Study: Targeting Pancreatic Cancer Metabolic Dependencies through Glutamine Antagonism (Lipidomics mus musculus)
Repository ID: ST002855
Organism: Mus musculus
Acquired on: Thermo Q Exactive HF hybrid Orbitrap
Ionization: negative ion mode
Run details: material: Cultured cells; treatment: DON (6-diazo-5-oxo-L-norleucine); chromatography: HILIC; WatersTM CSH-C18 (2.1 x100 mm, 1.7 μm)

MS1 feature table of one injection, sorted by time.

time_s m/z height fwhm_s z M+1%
754 796.5115 1.4e4 10 1 57
754 775.5974 1.1e4 9 1 32
755 746.5139 2.3e4 17 1 48
757 953.5758 1.5e4 9 - -
757 824.5307 1.1e4 10 - -
757 834.5638 9.7e3 9 1 50
757 906.5344 8.5e3 8 - -
757 1012.5826 6.4e3 6 - -
758 766.5721 4.4e4 10 1 49
758 739.5536 4.2e4 9 1 52
758 534.4890 4.0e4 9 1 49
758 913.5879 3.9e4 10 1 52
758 778.5613 3.3e4 12 1 53
758 689.5606 2.9e4 10 1 42
758 927.6043 2.6e4 10 1 52
758 618.5216 2.4e4 9 1 39
758 821.5565 2.3e4 10 1 46
758 801.5448 2.2e4 10 - -
758 694.4724 2.2e4 9 1 62
758 995.5915 1.5e4 10 1 48
758 930.5798 1.3e4 13 1 47
758 610.5052 1.2e4 9 1 40
758 903.5600 1.2e4 9 1 42
758 775.5498 1.1e4 8 - -
758 823.5262 1.1e4 8 - -
758 916.5657 9.1e3 9 1 38
758 905.5301 8.9e3 10 - -
758 1009.6072 8.9e3 8 1 54
758 921.5875 8.5e3 8 - -
758 1063.5802 7.1e3 8 - -
758 624.5213 6.5e3 6 - -
759 892.6081 3.3e4 16 1 53
759 626.5001 1.2e4 9 1 40
759 981.5763 1.0e4 10 1 64
759 553.8747 8.3e3 6 - -
761 897.5873 1.3e4 10 - -
761 800.5458 1.3e4 10 - -
761 755.4854 1.0e4 16 1 39
762 698.5584 3.7e4 10 1 43
762 748.5282 6.6e3 12 - -
763 744.5641 4.6e4 9 1 48
763 840.5828 2.2e4 10 1 63
763 826.5670 1.5e4 9 1 61
763 838.5974 1.4e4 12 1 60
763 782.5907 9.6e3 9 1 50
763 922.5868 6.6e3 12 1 47
763 760.5301 6.0e3 5 - -
765 874.5356 1.2e4 18 - -
766 768.5166 1.2e4 10 1 49
766 798.5666 8.4e3 12 1 56
767 968.2257 1.0e4 9 1 80
768 850.6188 1.5e4 12 1 62
768 761.5348 1.0e4 17 - -
768 770.4962 7.3e3 9 1 60
770 803.5650 3.7e4 21 - -
770 819.5517 2.8e4 21 1 44
770 899.5836 2.2e4 18 1 39
770 966.5676 1.9e4 21 - -
770 708.4980 1.3e4 8 1 39
770 763.5704 1.1e4 6 1 36
770 877.5101 6.1e3 18 - -
771 792.5326 2.4e4 21 - -
771 885.5678 2.1e4 21 1 26
771 804.5172 1.3e4 9 1 62
771 1048.5710 7.1e3 19 - -
771 1034.5554 6.9e3 19 1 45
772 723.4980 7.1e3 13 - -
772 790.5017 6.0e3 8 - -
775 800.5823 3.7e4 9 1 48
776 874.5967 1.2e4 17 1 66
776 799.5506 6.8e3 6 - -
778 774.5666 5.4e4 8 1 50
778 772.5507 2.7e4 10 1 42
779 875.5665 4.0e4 8 1 49
779 820.5122 2.3e4 8 1 41
779 672.4984 1.1e4 9 1 42
779 760.5503 1.0e4 9 - -
779 781.5009 9.3e3 15 - -
780 828.5769 4.4e4 15 1 45
780 910.5800 2.0e4 14 1 48
780 992.5831 1.0e4 14 - -
780 796.4677 7.9e3 5 1 50
780 1006.5985 7.7e3 12 1 60
780 796.5505 7.4e3 7 1 54
781 748.5293 6.6e4 10 1 49
781 924.5957 2.5e4 12 1 54
781 734.5348 1.9e4 8 1 51
781 788.5819 1.7e4 13 1 51
781 818.5486 1.5e4 13 - -
781 845.5673 1.3e4 15 1 59
781 830.5328 8.4e3 8 1 66
781 900.5514 7.8e3 12 - -
781 751.5242 7.2e3 6 1 47
781 724.5043 6.8e3 9 1 43
781 978.5676 6.0e3 13 - -
783 775.5976 5.6e4 8 1 47
783 570.4659 3.9e4 8 1 38
783 830.5539 1.6e4 6 1 45
783 816.5405 1.0e4 6 1 43
783 761.5821 8.2e3 8 - -
784 594.5105 2.6e4 8 1 38
784 580.4946 1.3e4 8 1 43
784 900.6341 1.3e4 8 1 59
784 995.5856 8.3e3 10 1 72
784 857.6000 6.5e3 6 - -
785 796.5116 6.3e4 8 1 49
785 826.5975 3.6e4 8 1 54
785 799.4859 2.4e4 6 1 35
785 878.5152 1.6e4 8 1 52
785 772.4673 1.5e4 9 1 62
785 782.4956 1.3e4 8 1 54
785 864.4989 1.0e4 8 - -
785 774.5298 9.5e3 8 1 47
785 1030.5019 9.4e3 6 - -
785 881.4898 6.7e3 9 - -
785 812.5815 6.1e3 6 - -
786 1051.5724 5.4e4 8 1 72
786 972.5434 5.2e4 6 1 48
786 945.5246 4.7e4 8 1 59
786 836.5816 2.8e4 6 1 62
786 955.5529 2.4e4 8 1 59
786 1037.5562 2.4e4 8 1 72
786 932.6004 2.0e4 6 1 54
786 1133.5749 2.0e4 5 1 56
786 1027.5273 1.8e4 8 1 60
786 1119.5597 1.7e4 8 1 53
786 918.5852 1.6e4 6 1 50
786 1007.5145 1.4e4 6 1 50
786 853.5717 1.4e4 11 - -
786 1054.5470 1.4e4 6 1 43
786 1045.5548 1.4e4 6 1 67
786 887.0888 1.1e4 6 - -
786 985.5348 1.1e4 8 1 52
786 888.0350 1.1e4 6 1 55
786 777.5039 9.8e3 5 - -
786 826.5533 9.4e3 6 1 55
786 1127.5579 9.1e3 6 1 51
786 1029.4977 8.2e3 6 - -
786 886.5672 8.1e3 5 - -
786 733.5396 7.6e3 10 - -
786 1109.5303 7.3e3 5 - -
786 946.5030 7.2e3 8 - -
786 1201.5616 6.6e3 5 - -
786 1136.5510 6.3e3 5 - -
788 860.5634 1.0e4 5 1 40
788 1259.7995 8.3e3 5 - -
788 1000.5867 8.3e3 5 1 71
789 854.5933 1.3e4 10 1 67
789 776.5450 1.0e4 9 - -
789 660.4979 8.7e3 6 - -
790 696.4979 1.1e4 6 - -
790 926.6497 8.5e3 5 - -
792 866.5924 4.9e4 8 1 47
792 800.5816 4.5e4 11 - -
792 849.5021 2.3e4 6 1 42
792 822.4830 2.2e4 6 1 49
792 928.5307 2.0e4 8 1 49
792 914.5146 1.5e4 8 1 49
792 832.5113 1.5e4 6 1 42
792 850.6189 1.3e4 5 1 61
792 827.5198 9.6e3 6 - -
792 859.5715 8.9e3 5 - -
792 996.5169 6.8e3 8 - -
793 837.5505 2.1e4 6 - -
793 510.4888 1.0e4 7 - -
793 594.5220 8.3e3 5 - -
793 379.3580 6.5e3 5 - -
794 875.5662 6.2e4 5 1 52
794 570.5104 5.5e4 7 1 38
794 710.5134 3.6e4 5 1 40
794 556.4945 2.9e4 7 1 35
794 958.6158 1.9e4 7 1 51
794 818.5825 1.9e4 17 - -
794 944.5999 1.5e4 7 1 40
794 884.5639 1.2e4 13 1 45
794 689.4959 1.1e4 8 - -
794 852.5709 1.1e4 8 - -
794 892.6090 1.1e4 20 - -
794 899.5837 6.7e3 12 - -
794 447.2182 6.5e3 27 - -
794 957.5684 6.3e3 6 - -
795 862.5973 2.9e4 7 - -
795 860.5429 1.3e4 5 - -
795 879.5871 1.2e4 5 - -
795 924.5567 9.7e3 5 - -
797 353.3422 6.3e4 7 1 23
797 760.5498 4.9e4 7 1 47
797 790.5397 4.0e4 9 1 39
797 961.6113 3.8e4 7 1 48
797 856.5685 3.5e4 7 1 45
797 975.6264 3.1e4 7 1 52
797 896.5981 3.0e4 7 - -
797 869.5794 2.8e4 7 1 47
797 842.5547 2.2e4 5 1 43
797 847.5709 2.0e4 8 - -
797 777.5406 1.8e4 7 - -
797 947.5957 1.4e4 6 - -
797 849.5652 1.3e4 6 - -
797 938.5714 1.3e4 6 - -
797 1043.6148 1.3e4 6 - -
